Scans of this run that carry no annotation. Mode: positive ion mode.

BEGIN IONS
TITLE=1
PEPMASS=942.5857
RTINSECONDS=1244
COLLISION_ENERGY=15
87.0408 7
133.0777 6
135.0714 7
223.0609 5
228.9337 5
291.2148 6
364.3374 8
429.1185 6
437.1065 6
512.5175 10
534.8583 7
563.4336 7
630.3708 6
697.7311 5
782.3552 6
789.4529 6
832.9581 5
855.5397 6
859.8781 9
862.9819 6
892.4987 7
912.5314 7
913.4259 7
925.5661 5
926.5651 5
936.5150 9
937.5198 8
942.5857 100
END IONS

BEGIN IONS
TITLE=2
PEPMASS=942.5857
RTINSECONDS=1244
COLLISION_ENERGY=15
52.0305 9
87.0417 12
89.0568 12
133.0794 13
247.1944 18
248.1965 17
289.2434 12
291.2176 19
358.7583 7
365.0045 8
376.4132 12
429.9148 10
434.0185 13
447.0631 7
473.3882 8
480.0122 8
518.4521 10
572.2559 11
618.8412 12
652.8135 8
658.5370 9
731.9998 10
748.1075 8
770.6356 8
855.6268 8
925.5563 37
927.5703 7
942.5825 100
END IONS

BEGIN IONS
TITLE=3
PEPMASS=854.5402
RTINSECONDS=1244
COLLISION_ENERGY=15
71.0808 4
89.0550 8
121.0592 6
133.0787 6
138.8293 4
147.0729 4
189.1172 5
247.1933 23
255.1467 3
291.2179 11
292.2207 4
297.0383 4
408.3708 4
458.6558 4
515.4208 4
519.7217 6
550.8356 3
712.1472 4
727.6473 7
742.2266 4
749.2886 4
762.2065 4
809.2372 5
837.5084 12
837.5314 4
838.5101 5
838.5282 10
854.5392 100
END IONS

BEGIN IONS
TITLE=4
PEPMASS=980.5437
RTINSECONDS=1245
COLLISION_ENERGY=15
89.0540 2
105.0662 12
133.0788 5
147.0749 9
148.0745 4
177.1047 2
225.1165 5
243.2201 3
249.1176 3
390.0527 4
484.8038 4
502.5232 3
551.2104 3
551.5515 5
562.2106 3
681.9401 4
691.3621 3
717.2988 2
770.5952 4
822.8637 2
857.4401 4
860.4604 3
892.3152 3
929.8043 4
948.9102 3
963.5223 6
964.5330 2
980.5447 100
END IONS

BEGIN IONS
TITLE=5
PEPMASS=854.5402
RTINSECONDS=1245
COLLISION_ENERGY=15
71.0805 3
87.0382 3
121.0579 4
126.1116 3
133.0787 7
147.0735 5
148.0760 2
185.1866 2
191.1416 3
221.1261 3
247.1926 5
247.1988 3
273.2101 3
291.2202 8
292.2257 5
342.4176 3
354.2851 2
584.1349 2
640.8287 4
652.1805 4
675.4724 4
708.5977 4
720.7264 2
837.5137 6
839.5201 3
839.5353 2
850.3674 3
854.5398 100
END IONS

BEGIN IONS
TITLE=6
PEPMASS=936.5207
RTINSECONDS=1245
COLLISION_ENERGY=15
77.0374 3
89.0551 21
91.0503 9
105.0635 10
119.0427 3
121.0990 5
133.0797 10
147.0730 14
147.0797 6
182.1212 4
225.1130 9
225.1194 20
251.1282 5
268.1321 3
269.1422 7
387.0654 4
416.8501 3
435.7337 4
531.7189 4
542.1851 3
557.9378 4
758.9976 5
789.5018 4
919.4888 13
919.5094 11
920.5052 5
936.5092 46
936.5224 100
END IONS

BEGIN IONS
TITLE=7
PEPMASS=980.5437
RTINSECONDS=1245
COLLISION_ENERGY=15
87.0402 6
105.0651 30
119.0799 5
121.0594 6
133.0800 10
149.0864 5
225.1177 14
226.1191 6
249.1143 4
261.2694 5
265.1521 4
270.1500 6
321.1745 5
327.1519 7
475.5239 6
504.5442 8
537.0692 4
813.5941 6
838.1006 10
876.4607 7
911.2086 6
915.9072 5
945.5289 4
963.5111 18
963.5304 6
964.5372 5
973.3018 4
980.5466 100
END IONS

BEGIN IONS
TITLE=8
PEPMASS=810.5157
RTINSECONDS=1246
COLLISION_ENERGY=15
87.0400 6
89.0553 5
133.0815 4
170.2130 4
176.8087 4
247.1922 9
291.2138 7
330.7519 6
349.9233 4
377.6787 5
448.9110 4
513.7007 9
577.1129 5
583.6061 6
591.3172 6
620.1252 4
675.0712 4
693.8401 5
701.9651 5
722.8271 6
730.0731 4
731.8318 5
763.7386 4
793.4781 5
793.4957 10
794.4913 14
800.7305 5
810.5162 100
END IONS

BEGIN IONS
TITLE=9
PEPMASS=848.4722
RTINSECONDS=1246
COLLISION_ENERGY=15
105.0647 38
133.0802 7
177.1033 8
178.1052 9
193.1112 8
224.1393 6
225.1161 11
238.1196 10
319.1833 7
335.8702 8
340.4196 7
373.1902 7
373.1996 15
476.9159 7
487.1820 6
496.3475 8
551.1901 10
567.4805 12
584.2532 6
605.4150 12
674.0711 6
726.2063 8
727.0226 13
728.3913 17
747.6700 8
788.4160 7
831.4406 7
848.4699 100
END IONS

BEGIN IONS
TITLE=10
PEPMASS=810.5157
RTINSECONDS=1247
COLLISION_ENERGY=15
87.0402 2
89.0559 18
107.0789 6
133.0927 4
135.0754 4
202.1244 3
247.1857 4
247.1937 14
248.1967 7
291.2183 13
292.2235 3
317.2300 3
335.2426 4
338.0376 3
373.3340 5
559.2015 2
640.4869 4
713.5170 3
734.3408 3
766.8921 3
769.5859 2
793.4826 15
793.4946 7
794.4877 12
794.5098 4
795.4808 2
807.6649 5
810.5145 100
END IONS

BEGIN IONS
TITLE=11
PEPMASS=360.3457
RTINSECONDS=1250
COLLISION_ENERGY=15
91.0491 63
91.0521 24
103.0465 18
119.0790 58
122.0909 18
159.1115 20
177.0455 13
225.8940 21
233.2871 11
235.7362 17
240.2558 13
241.2579 10
255.9432 24
257.8798 10
265.8286 17
268.2893 23
269.2928 31
293.8098 10
320.0316 17
325.1232 13
330.6595 34
336.9064 10
339.6553 10
360.3448 100
END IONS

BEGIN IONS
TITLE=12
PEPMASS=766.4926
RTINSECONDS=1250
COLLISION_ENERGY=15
89.0565 22
133.0788 14
241.9301 16
247.1988 23
291.2143 21
409.8817 15
495.1585 17
496.1151 17
500.1111 18
535.0098 15
535.8233 25
557.7673 17
559.2161 19
565.9388 22
578.9070 14
615.3179 14
620.8594 15
655.6612 15
662.4098 15
686.8721 16
693.0341 35
708.9987 20
731.1066 16
731.1624 17
743.7318 27
749.4658 40
766.4908 100
766.5027 70
END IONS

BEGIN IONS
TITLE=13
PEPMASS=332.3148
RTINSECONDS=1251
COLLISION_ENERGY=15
78.0188 3
91.0509 10
110.9052 5
120.0810 5
140.9068 4
144.9716 4
146.9780 3
148.9786 5
175.0832 3
187.2426 4
193.8639 6
200.9506 4
211.9797 4
224.9844 3
228.8645 6
232.0150 4
240.2570 60
241.2605 7
241.9118 4
244.7654 3
251.1631 4
251.2947 3
255.1561 13
272.1553 4
278.8918 3
288.8217 4
292.3095 3
332.3144 100
END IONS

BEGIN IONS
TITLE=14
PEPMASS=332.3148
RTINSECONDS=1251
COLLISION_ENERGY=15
58.0622 2
65.0368 3
83.0789 2
91.0501 24
92.0542 10
168.8547 4
179.0156 7
188.0342 6
210.0590 9
231.8647 2
232.2747 2
240.2528 12
240.2590 25
241.2607 13
242.7535 2
243.2343 3
304.0972 3
332.3143 100
END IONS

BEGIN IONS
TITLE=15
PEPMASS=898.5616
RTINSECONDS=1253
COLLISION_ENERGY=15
68.9665 7
163.1028 15
247.1941 19
291.2194 8
318.2385 7
338.6984 8
359.8763 7
374.7599 8
409.9997 14
459.4471 8
501.8871 10
539.9071 7
552.2274 10
628.6727 10
655.1996 7
690.0662 7
695.5656 8
715.6105 8
716.1710 7
759.0352 10
786.2943 8
818.8652 8
830.2423 7
881.5387 13
881.5544 11
892.1766 8
898.5500 41
898.5662 100
END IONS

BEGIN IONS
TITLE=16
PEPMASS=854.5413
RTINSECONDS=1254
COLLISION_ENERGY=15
89.0563 6
121.0597 5
133.0780 12
154.9106 8
177.1043 5
247.1923 5
291.2154 9
292.2220 5
308.3611 5
311.8764 7
399.8386 7
482.2807 5
522.1711 7
528.1161 5
533.4171 5
533.6351 7
534.1602 8
557.0862 5
574.0118 5
614.0984 6
675.0303 5
758.5455 5
758.8658 7
813.5668 8
832.4962 5
837.5152 22
838.5068 5
854.5360 100
END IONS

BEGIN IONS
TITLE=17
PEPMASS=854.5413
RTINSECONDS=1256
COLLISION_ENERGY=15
74.0922 4
89.0561 8
91.0501 4
95.0803 8
119.0810 3
149.0880 7
165.0827 8
171.0667 3
177.1077 5
188.9197 7
191.0977 6
248.1932 4
291.2175 18
507.8770 3
573.3109 3
659.6744 8
757.5491 3
760.5502 7
761.4451 8
769.5912 7
770.8199 4
793.4900 5
802.2546 4
837.5060 6
837.5310 4
838.5219 6
841.3749 4
854.5422 100
END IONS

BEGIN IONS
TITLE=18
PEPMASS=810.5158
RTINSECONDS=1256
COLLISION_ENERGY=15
87.0403 10
93.9999 8
121.0599 8
133.0867 10
177.1033 8
213.0357 8
247.1892 15
291.2156 10
324.0295 9
324.7705 9
341.7072 7
348.4229 6
353.1667 13
372.9324 7
424.3756 6
438.8918 7
484.4372 9
490.6870 6
554.7497 7
655.3512 7
694.9620 7
695.1379 6
716.5209 11
718.9777 10
735.7078 6
793.4960 28
794.4988 21
810.5182 100
END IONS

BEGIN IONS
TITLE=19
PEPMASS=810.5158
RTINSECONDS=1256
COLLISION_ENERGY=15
133.0784 4
147.0747 5
149.0883 7
155.0532 4
177.1035 4
254.8706 6
291.2160 4
291.2228 5
297.9526 7
352.3413 5
390.7545 7
414.3641 4
437.9494 11
494.7584 11
509.1448 4
596.7424 4
618.4174 5
708.3703 8
708.5281 5
715.8564 6
716.5167 7
721.3755 4
793.4854 18
793.5082 7
794.4902 15
795.4890 5
795.5040 4
810.5172 100
END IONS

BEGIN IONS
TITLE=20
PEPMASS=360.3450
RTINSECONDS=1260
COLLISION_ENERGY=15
55.9354 25
65.9966 14
91.0527 19
96.8916 18
121.0354 39
143.8178 15
161.8302 13
175.9792 17
189.8475 19
203.1462 22
211.8528 19
227.2091 18
257.8043 27
265.9320 22
268.2868 51
269.2849 33
281.9475 14
283.0323 17
286.0912 14
303.3009 18
326.0841 37
327.3809 14
328.1793 53
329.8889 14
335.2022 33
345.2839 17
348.6587 23
360.3440 100
END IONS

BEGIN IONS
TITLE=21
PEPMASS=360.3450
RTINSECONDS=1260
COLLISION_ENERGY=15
67.0511 26
76.9260 23
79.8885 37
90.0211 30
91.0496 43
119.0795 45
131.0780 29
132.9110 31
134.0903 89
136.8803 26
139.8218 18
149.1921 25
173.1102 77
189.8055 29
206.1417 19
206.9034 17
214.0100 27
219.0480 27
222.2716 25
268.2870 83
269.2888 67
284.6899 18
287.2918 18
296.7053 61
298.8399 100
319.7959 18
321.1353 23
326.9659 51
END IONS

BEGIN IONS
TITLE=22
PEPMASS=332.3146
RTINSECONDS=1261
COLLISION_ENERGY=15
55.0428 4
91.0507 18
110.0520 4
129.9269 7
165.0238 3
165.1215 7
168.8422 3
169.0030 3
169.9297 5
182.9758 7
183.8282 9
185.0553 10
185.0844 5
199.8104 7
211.2534 5
212.1262 4
220.2150 4
240.2565 48
241.2600 14
241.2902 7
247.1064 5
247.9075 5
265.9559 5
269.9947 3
297.1497 5
298.6912 4
315.2185 3
332.3142 100
END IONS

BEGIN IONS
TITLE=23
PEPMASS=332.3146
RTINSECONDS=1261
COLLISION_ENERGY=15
58.0639 2
91.0487 6
91.0518 16
117.0666 3
119.0800 4
120.0843 1
126.0607 4
163.0126 2
189.8023 1
206.2187 2
240.2559 45
241.2530 2
241.2616 10
242.2647 2
263.0494 2
282.1975 1
307.9671 2
311.9856 1
315.8526 5
332.3164 100
END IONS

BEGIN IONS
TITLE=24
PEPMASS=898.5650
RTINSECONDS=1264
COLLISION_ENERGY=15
117.0897 12
129.9628 9
131.0641 9
171.8316 10
247.1953 13
270.1072 12
291.2194 12
470.4003 13
512.1315 11
536.2480 10
556.7071 9
581.0593 10
598.8293 10
691.3431 10
730.5331 23
730.8724 13
799.2600 9
801.5739 9
811.6733 11
852.7610 17
860.0642 15
861.2936 17
874.4979 10
878.6025 9
880.7823 9
881.5359 28
885.2321 11
898.5694 100
END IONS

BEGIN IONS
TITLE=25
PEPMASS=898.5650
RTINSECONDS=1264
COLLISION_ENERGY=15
85.0975 7
89.0561 6
133.0810 19
149.0860 6
240.1508 10
249.2624 6
338.0101 8
411.3791 8
421.7462 10
502.3462 11
522.6447 9
569.6188 8
599.5846 8
611.8531 11
662.4256 6
729.4135 8
773.5571 8
794.5233 7
801.4208 7
823.4778 10
854.2266 7
859.3834 8
873.2543 6
881.5430 9
882.5540 6
890.7866 8
893.1559 8
898.5635 100
END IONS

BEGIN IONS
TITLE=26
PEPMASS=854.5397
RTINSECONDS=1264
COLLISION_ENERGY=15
84.8943 12
89.0551 22
189.9921 16
215.0907 14
230.7654 12
285.9292 16
291.2153 13
356.4384 15
365.3067 13
453.2790 18
474.2899 13
476.9251 12
502.1990 11
527.0619 12
655.1650 12
665.4528 13
683.6516 13
684.8868 18
705.4860 18
709.7678 11
717.9651 13
752.2321 17
760.5490 14
775.8479 16
810.7435 15
837.5057 14
854.5275 67
854.5447 100
END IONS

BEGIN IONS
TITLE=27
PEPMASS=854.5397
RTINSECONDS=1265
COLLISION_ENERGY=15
87.0400 6
89.0554 14
119.0812 10
121.0598 8
131.0652 11
145.0601 6
149.0857 7
171.0560 9
235.1218 7
247.1934 9
248.1975 7
291.1570 6
291.2102 11
292.2196 6
410.1637 13
453.1782 25
533.0950 6
536.9470 7
544.1689 12
558.5503 10
609.5494 6
674.1177 9
723.2524 6
822.3948 11
831.3825 10
835.2817 20
838.5229 7
854.5361 100
END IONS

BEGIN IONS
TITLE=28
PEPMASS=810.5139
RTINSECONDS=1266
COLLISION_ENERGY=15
89.0552 23
112.1297 22
188.9294 20
247.1953 21
268.9103 32
301.8675 21
343.7666 17
401.3227 19
404.2782 19
516.4320 32
520.4175 18
546.3392 28
553.2027 35
556.2354 20
561.4277 31
566.7797 19
581.8820 18
622.7197 20
707.3189 28
753.2830 20
764.6855 26
780.8224 18
793.4885 24
803.4731 30
804.5481 26
806.5118 74
810.5029 65
810.5237 100
END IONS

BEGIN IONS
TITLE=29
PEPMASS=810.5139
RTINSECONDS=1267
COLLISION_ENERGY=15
104.1422 10
121.0592 18
177.1550 9
183.9291 12
247.1944 10
267.7021 11
291.2168 9
318.0278 10
328.9142 8
336.0518 16
340.2093 10
365.8569 8
371.7135 11
384.4582 12
469.6500 17
482.8618 10
596.9020 13
619.5100 9
624.0059 11
690.9449 8
716.4964 9
725.1730 10
730.2343 21
793.4814 21
794.4890 26
796.4939 10
810.5075 82
810.5218 100
END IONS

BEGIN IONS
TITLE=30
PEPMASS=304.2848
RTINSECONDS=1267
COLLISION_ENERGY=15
50.0712 33
53.9537 85
58.8878 28
82.8746 24
91.0501 75
106.0289 26
116.0962 26
120.0123 26
128.8653 22
133.8946 40
159.9581 69
191.1856 46
197.0577 96
209.8467 26
211.0993 25
212.2220 22
212.2314 100
229.8222 27
230.7603 28
233.2181 35
236.9303 32
238.0365 33
246.9544 28
284.9192 71
287.1182 23
288.8667 27
295.0557 29
304.2848 99
END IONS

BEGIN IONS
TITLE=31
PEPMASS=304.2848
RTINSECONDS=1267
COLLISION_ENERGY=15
91.0499 56
137.1121 12
159.0728 20
212.2259 91
213.2290 28
214.2344 15
218.7675 42
245.9028 27
247.1991 14
248.1938 24
268.1678 51
289.2748 22
299.8568 16
301.0160 17
304.2847 100
END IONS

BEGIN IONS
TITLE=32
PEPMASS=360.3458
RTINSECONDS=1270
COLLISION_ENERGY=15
55.9596 5
88.0951 6
88.8795 13
91.0504 10
125.0153 6
183.1235 5
185.0310 19
203.0117 6
224.9753 8
230.9073 6
235.8620 5
245.7697 9
249.1814 9
258.8662 6
268.2881 36
269.2900 6
269.2956 8
275.1706 9
276.2254 6
294.1883 8
294.6965 7
304.1791 5
325.1564 5
328.9724 8
340.0607 5
353.7498 7
358.7710 7
360.3463 100
END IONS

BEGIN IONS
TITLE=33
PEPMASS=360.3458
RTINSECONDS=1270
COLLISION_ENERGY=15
65.0344 4
91.0499 34
117.0566 3
140.0507 3
152.0756 6
190.0578 4
254.9485 3
261.8987 4
268.2882 43
269.2856 6
269.7306 5
282.8531 6
293.9149 3
296.9380 4
348.6806 2
353.7607 3
356.1090 7
360.3432 100
END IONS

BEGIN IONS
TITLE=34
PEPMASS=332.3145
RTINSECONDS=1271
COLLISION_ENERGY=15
80.0358 7
91.0510 21
93.0582 4
95.9659 4
114.1061 4
129.8294 5
131.8492 4
136.9056 4
142.9977 5
150.9404 5
186.0811 5
220.9247 7
223.0086 10
233.1811 5
240.2583 67
241.1769 6
241.2594 12
252.9258 6
261.8137 4
269.7520 4
270.2217 6
287.3157 5
288.8932 4
289.7519 4
295.2689 4
304.2809 6
318.1492 9
332.3158 100
END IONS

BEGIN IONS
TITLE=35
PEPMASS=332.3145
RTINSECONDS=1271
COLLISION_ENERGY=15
91.0507 21
92.9592 1
119.0794 9
178.1684 6
196.0777 2
219.0591 1
240.2568 39
241.2605 10
253.7607 3
263.8072 1
278.9977 3
298.1302 2
301.9839 3
302.1205 2
305.6998 1
332.3137 100
END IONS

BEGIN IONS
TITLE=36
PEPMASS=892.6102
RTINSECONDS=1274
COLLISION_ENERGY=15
89.0555 37
105.0656 28
133.0799 55
215.0473 27
223.8613 24
246.2611 31
251.1397 24
306.0370 24
333.8100 30
339.1868 28
446.3971 28
518.5672 40
524.0991 28
654.8145 23
717.7824 25
736.3210 23
737.5607 22
749.7433 32
786.5668 24
836.5574 30
846.5307 34
850.0820 31
850.9431 23
878.6832 27
879.7079 31
880.5876 23
892.6025 100
892.6201 100
END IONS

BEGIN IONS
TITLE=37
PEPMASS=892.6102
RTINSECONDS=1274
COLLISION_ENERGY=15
83.0842 14
89.0573 8
105.0650 19
135.0736 8
141.0827 8
147.0726 15
315.1728 10
349.7164 19
372.0298 9
402.1382 8
512.7614 17
514.3939 11
547.7794 10
566.1450 15
568.4206 11
684.0722 12
696.8137 8
723.1536 20
741.4889 9
746.9064 9
761.6245 18
772.8705 9
790.7852 16
812.4531 8
825.4185 20
827.8864 9
873.7209 10
892.6140 100
END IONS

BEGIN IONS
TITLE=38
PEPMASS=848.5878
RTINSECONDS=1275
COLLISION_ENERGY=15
89.0565 19
115.9234 13
133.0800 11
168.1379 11
210.9310 10
223.1425 10
225.1176 10
279.2415 10
327.1714 20
351.1415 13
367.1738 10
425.2995 11
443.3857 20
446.8367 13
501.3374 11
549.2114 11
555.4350 17
556.7612 19
584.1960 13
637.9811 12
644.9741 11
777.2943 15
777.3837 12
783.1329 14
810.2556 11
823.3225 24
825.8115 13
848.5906 100
END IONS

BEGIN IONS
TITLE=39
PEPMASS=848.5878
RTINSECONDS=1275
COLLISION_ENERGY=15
58.0159 13
80.0531 18
105.0682 17
133.0821 36
225.1206 12
365.3040 13
380.0376 30
437.0842 12
444.8780 14
445.2700 13
488.8611 16
493.5581 12
525.2172 13
528.3069 14
564.9187 16
575.0884 18
580.8057 13
600.4402 13
622.1403 12
688.2258 21
699.6085 22
725.5054 13
727.6049 15
748.9119 19
764.2442 13
796.9044 12
837.8984 49
848.5824 100
END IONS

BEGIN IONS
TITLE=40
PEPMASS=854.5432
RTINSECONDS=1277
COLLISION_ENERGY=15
120.9729 17
170.8895 21
245.0649 15
291.2181 23
328.9118 17
394.7985 21
402.8486 16
453.7756 16
506.9688 15
523.0643 20
550.8209 22
613.5330 15
614.3802 16
618.7324 16
631.2812 19
651.3125 18
660.3652 16
740.5048 15
749.0045 29
764.7526 18
784.3049 16
809.1113 15
828.8946 18
832.1888 21
832.5607 20
837.5120 22
854.5319 100
854.5499 49
END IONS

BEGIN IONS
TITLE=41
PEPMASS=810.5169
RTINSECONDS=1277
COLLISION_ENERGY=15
89.0564 14
119.0772 11
133.0748 16
247.1918 29
248.1960 14
280.3214 12
291.2218 22
309.7493 11
339.2680 11
380.9367 14
459.2567 16
513.6511 11
526.7717 12
534.2674 17
550.4825 14
558.7838 11
564.1611 14
584.8708 22
607.1534 11
623.6324 18
632.1953 11
650.5101 18
659.0243 22
701.6886 14
793.4783 14
795.2780 15
810.5092 38
810.5242 100
END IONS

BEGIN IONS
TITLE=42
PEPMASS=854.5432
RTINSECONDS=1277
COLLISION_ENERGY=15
87.0414 9
89.0553 10
109.9735 8
135.0754 8
147.0694 7
247.1944 13
287.2268 7
292.2149 12
292.2227 11
307.7896 13
425.2490 21
504.0916 7
552.0927 7
630.5603 7
665.7203 7
685.4006 11
790.0638 25
794.8943 7
833.5236 9
837.4742 15
837.5167 11
837.5313 9
838.5346 15
842.7250 8
843.8683 11
849.8634 9
851.3024 12
854.5393 100
END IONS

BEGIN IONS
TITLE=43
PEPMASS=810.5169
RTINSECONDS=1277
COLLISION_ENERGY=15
89.0553 19
121.0587 19
121.0624 19
133.0787 27
159.1088 22
178.1224 23
236.0143 18
291.2186 34
305.1560 14
311.1988 25
385.2054 19
452.1020 22
477.3415 23
483.4857 18
565.5682 17
571.7178 40
574.8059 16
636.2676 15
685.7063 28
685.9922 15
726.6191 36
782.3514 22
789.4908 16
793.4861 77
794.4885 31
795.4842 28
810.5082 100
810.5250 95
END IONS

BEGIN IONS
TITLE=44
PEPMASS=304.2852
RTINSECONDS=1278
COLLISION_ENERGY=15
58.0631 3
68.9294 2
72.0842 2
82.0435 2
91.0497 26
92.0545 11
92.1032 2
109.9654 3
147.1357 3
182.8521 3
184.0465 3
203.1581 3
203.2542 2
208.1877 2
209.9840 6
212.2271 73
213.2270 4
213.2330 13
216.7711 2
217.0576 2
225.8638 2
240.0797 2
241.1713 3
245.9224 3
249.8831 3
254.8748 4
281.2187 2
304.2851 100
END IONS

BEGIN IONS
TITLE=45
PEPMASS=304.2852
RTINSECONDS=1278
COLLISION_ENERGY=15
52.9778 1
58.0631 3
64.9067 1
91.0509 40
92.0530 5
92.0794 2
127.0015 2
137.1087 1
182.9903 2
187.2135 2
199.8892 1
211.9806 2
212.2264 82
213.2285 5
213.2352 2
214.2372 2
215.0266 2
222.2771 1
223.9613 1
236.1970 2
291.0628 2
297.9338 2
304.2857 100
END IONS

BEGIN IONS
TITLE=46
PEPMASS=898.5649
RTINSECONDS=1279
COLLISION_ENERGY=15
99.8828 12
118.0715 15
232.0905 12
306.6934 12
349.9373 17
359.8517 12
390.1795 32
391.7042 27
419.3817 16
479.8215 12
514.8651 12
526.3322 13
548.5468 12
620.2283 12
628.4644 13
633.5607 12
638.7955 12
652.9575 18
673.1281 16
711.0784 21
731.1761 29
805.8942 12
822.3848 13
833.4189 21
849.2769 13
879.8781 14
894.3051 14
898.5732 100
END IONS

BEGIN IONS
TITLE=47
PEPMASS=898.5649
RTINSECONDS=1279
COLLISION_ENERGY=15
89.0556 9
121.0579 6
225.9968 7
247.1946 7
273.2071 7
291.2154 14
291.8277 6
374.0314 11
384.9718 6
405.8124 7
418.1677 6
471.1070 7
490.2471 8
507.7930 8
574.0186 10
576.9451 7
577.1682 6
605.4003 6
616.9506 8
619.4884 26
627.2261 22
640.5974 8
769.8129 10
770.9137 18
805.5003 8
864.5311 6
881.5454 9
898.5661 100
END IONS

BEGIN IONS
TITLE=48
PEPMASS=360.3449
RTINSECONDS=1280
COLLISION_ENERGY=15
58.0622 2
64.0354 2
91.0491 9
104.0578 2
111.1183 3
112.1241 3
116.9414 2
198.7980 2
206.8436 2
216.2717 2
220.7972 2
225.2118 3
230.0138 2
249.8520 3
252.9701 4
253.0269 4
260.0318 2
268.2869 43
269.2897 13
270.0361 2
285.3050 5
287.8353 3
320.2860 4
325.8527 2
345.2514 3
347.7370 3
352.8648 2
360.3448 100
END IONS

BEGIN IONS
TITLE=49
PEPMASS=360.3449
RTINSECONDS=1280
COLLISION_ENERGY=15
64.9226 1
67.9355 1
80.0770 2
88.0717 1
91.0504 21
92.0542 4
119.0822 1
178.2279 3
230.1673 5
240.2546 1
248.1059 1
253.1813 1
253.8894 2
263.3166 1
268.2856 35
269.2815 3
269.2924 5
270.2908 1
270.3087 2
280.0194 3
290.1077 1
292.2264 1
312.2068 1
329.2303 1
345.2471 1
360.3448 100
END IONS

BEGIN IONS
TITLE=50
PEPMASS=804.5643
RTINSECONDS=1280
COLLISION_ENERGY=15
117.0845 17
133.0797 37
145.0935 18
147.0745 51
178.1067 19
179.1197 16
222.1367 28
225.1184 30
230.9591 27
305.1712 15
331.2678 13
377.1057 16
397.2140 25
438.4828 20
491.3878 14
499.5744 12
525.3774 16
653.4538 54
666.9607 24
684.3962 13
714.9128 34
753.3713 19
770.1221 16
770.7712 18
788.4167 14
788.5359 26
794.6456 19
804.5652 100
END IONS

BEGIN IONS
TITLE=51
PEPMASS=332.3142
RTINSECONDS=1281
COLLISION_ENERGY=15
91.9500 8
92.0550 6
93.9640 3
103.0654 8
104.8898 4
119.0800 5
120.9538 6
133.0799 5
154.0875 4
170.1856 4
184.8744 3
212.2244 6
240.2576 62
241.2621 6
246.2616 6
249.7169 4
251.7718 6
255.9171 4
257.7469 4
259.1581 5
272.1696 4
274.3265 4
275.8400 4
278.6927 5
307.1135 5
314.2567 4
330.0161 5
332.3163 100
END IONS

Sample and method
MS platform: Waters SYNAPT G2-S
